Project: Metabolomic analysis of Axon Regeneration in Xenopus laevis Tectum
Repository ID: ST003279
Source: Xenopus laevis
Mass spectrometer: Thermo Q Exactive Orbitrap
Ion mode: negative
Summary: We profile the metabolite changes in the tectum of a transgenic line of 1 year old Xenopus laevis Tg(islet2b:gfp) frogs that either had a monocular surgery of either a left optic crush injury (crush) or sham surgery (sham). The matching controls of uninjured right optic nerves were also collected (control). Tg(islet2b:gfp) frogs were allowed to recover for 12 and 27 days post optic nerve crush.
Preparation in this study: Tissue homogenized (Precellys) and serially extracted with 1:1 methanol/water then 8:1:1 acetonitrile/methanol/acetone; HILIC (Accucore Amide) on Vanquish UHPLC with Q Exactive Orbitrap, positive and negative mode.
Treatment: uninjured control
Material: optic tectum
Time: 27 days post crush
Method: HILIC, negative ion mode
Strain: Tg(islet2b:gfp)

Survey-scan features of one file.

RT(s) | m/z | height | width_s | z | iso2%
58 | 243.7552 | 1.9e3 | 19 | - | -
58 | 239.7604 | 1.9e3 | 31 | - | -
58 | 258.8191 | 1.8e3 | 14 | - | -
58 | 143.8642 | 1.8e3 | 9 | - | -
58 | 789.4226 | 1.7e3 | 9 | - | -
59 | 107.9927 | 2.8e4 | 10 | - | -
59 | 167.8359 | 2.7e4 | 28 | - | -
59 | 144.9909 | 1.5e4 | 27 | - | -
59 | 252.1088 | 2.1e3 | 28 | - | -
59 | 179.8399 | 2.0e3 | 9 | - | -
59 | 468.8971 | 1.9e3 | 15 | - | -
59 | 90.9324 | 1.8e3 | 8 | - | -
60 | 297.8274 | 1.8e3 | 18 | - | -
61 | 129.9748 | 1.1e4 | 7 | - | -
61 | 138.0046 | 6.6e3 | 5 | - | -
61 | 441.6815 | 4.2e3 | 12 | - | -
61 | 177.8441 | 3.3e3 | 14 | - | -
61 | 202.8021 | 2.3e3 | 7 | - | -
61 | 297.1533 | 2.3e3 | 13 | - | -
61 | 161.8750 | 2.2e3 | 14 | - | -
61 | 265.1482 | 2.2e3 | 15 | - | -
61 | 520.9108 | 2.0e3 | 8 | - | -
61 | 253.8269 | 1.7e3 | 17 | - | -
61 | 197.8004 | 1.6e3 | 9 | - | -
64 | 87.7123 | 2.1e3 | 12 | - | -
64 | 247.8503 | 1.7e3 | 24 | - | -
65 | 421.2271 | 4.1e4 | 3 | 1 | 4
65 | 193.8151 | 4.0e4 | 12 | - | -
65 | 248.9605 | 3.2e4 | 3 | - | -
65 | 257.8193 | 2.9e4 | 3 | - | -
65 | 157.8703 | 2.7e4 | 3 | - | -
65 | 142.8957 | 2.6e4 | 6 | - | -
65 | 167.8359 | 2.4e4 | 8 | - | -
65 | 148.0065 | 2.3e4 | 4 | - | -
65 | 316.9481 | 1.6e4 | 3 | - | -
65 | 264.9347 | 1.3e4 | 6 | - | -
65 | 196.9465 | 1.2e4 | 12 | - | -
65 | 179.9021 | 8.8e3 | 6 | - | -
65 | 384.9358 | 8.2e3 | 10 | - | -
65 | 325.1846 | 7.9e3 | 13 | - | -
